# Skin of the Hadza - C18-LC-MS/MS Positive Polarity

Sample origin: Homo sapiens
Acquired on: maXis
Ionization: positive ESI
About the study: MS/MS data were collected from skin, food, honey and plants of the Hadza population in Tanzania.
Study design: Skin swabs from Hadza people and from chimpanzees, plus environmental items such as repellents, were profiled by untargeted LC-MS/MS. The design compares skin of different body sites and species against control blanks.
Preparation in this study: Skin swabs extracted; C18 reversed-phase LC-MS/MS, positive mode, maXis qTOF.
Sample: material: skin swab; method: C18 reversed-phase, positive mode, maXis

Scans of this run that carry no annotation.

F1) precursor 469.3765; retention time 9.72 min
124.122 267
151.100 177
158.969 263
165.160 220
191.028 267
201.029 215
218.960 194
243.938 181
246.126 271
277.020 185
284.183 228
287.043 245
287.218 293
350.947 198
354.348 181
466.446 181
466.493 168
466.532 297
467.365 443
467.500 202
467.550 241
469.376 999

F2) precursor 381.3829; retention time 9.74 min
95.089 320
97.100 231
107.968 209
114.095 302
120.990 244
153.165 231
158.959 240
194.185 275
226.963 218
236.197 213
250.087 324
277.311 289
292.257 213
312.946 218
315.184 195
319.288 284
319.316 200
332.869 218
335.293 222
338.341 302
340.959 222
381.381 999

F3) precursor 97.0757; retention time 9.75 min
76.563 35
97.076 999

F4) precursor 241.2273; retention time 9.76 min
90.974 185
106.952 256
111.119 298
113.093 207
129.048 189
172.092 173
173.075 181
184.209 132
197.038 226
198.223 234
200.083 158
210.061 117
221.846 19
232.253 113
241.225 999

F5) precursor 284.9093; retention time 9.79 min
80.949 522
82.943 455
89.063 488
90.978 699
95.087 833
139.111 644
158.959 488
200.854 733
211.175 544
215.053 500
216.923 999
217.927 843
218.919 810
218.971 511
224.079 455
225.101 389
225.164 522
245.100 611
246.126 455
281.912 422
283.108 433
283.179 366

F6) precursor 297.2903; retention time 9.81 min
81.991 349
82.943 380
90.976 412
138.025 626
171.078 341
182.895 254
184.888 412
210.226 270
216.914 404
228.920 254
233.971 460
236.136 412
239.185 285
252.868 404
254.163 444
254.274 325
261.155 254
263.147 285
282.243 539
284.160 404
295.273 333
297.291 999

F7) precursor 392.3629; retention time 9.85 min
90.974 605
158.964 325
167.102 280
199.167 257
209.089 223
226.946 285
233.108 188
235.229 205
255.057 451
257.243 308
273.267 331
303.203 223
348.360 223
349.366 325
350.359 223
374.319 297
375.330 211
376.347 251
377.330 211
378.346 354
390.182 194
392.360 999

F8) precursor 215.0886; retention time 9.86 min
80.947 479
90.985 237
119.851 23
123.105 335
148.941 232
155.120 237
160.107 190
177.159 349
215.090 999

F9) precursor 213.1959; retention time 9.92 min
140.046 547
141.062 89
150.107 224
197.155 174
213.196 999

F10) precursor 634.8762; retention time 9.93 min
158.964 298
175.132 88
196.146 107
226.951 999
227.962 136
264.161 87
281.318 92
286.858 84
294.945 98
331.220 90
349.987 108
362.925 484
363.935 120
371.237 88
384.758 87
415.940 107
430.915 441
432.987 85
466.236 87
470.387 85
498.901 132
621.433 90

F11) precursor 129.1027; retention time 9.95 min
114.051 87
129.102 999

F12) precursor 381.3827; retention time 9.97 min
95.085 452
97.104 494
125.090 536
125.132 505
137.085 599
172.990 704
175.001 610
198.102 484
204.975 494
239.210 505
243.147 652
247.225 683
258.054 536
266.921 442
282.851 452
289.172 536
300.116 494
334.871 515
345.261 757
350.117 862
379.373 547
381.382 999

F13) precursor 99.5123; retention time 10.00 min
76.963 97
77.997 96
78.997 103
79.019 142
82.016 79
87.004 278
88.005 370
88.023 265
89.002 247
90.011 85
90.948 91
91.008 85
94.944 92
96.011 318
97.009 999
97.026 216
97.951 89
98.007 327
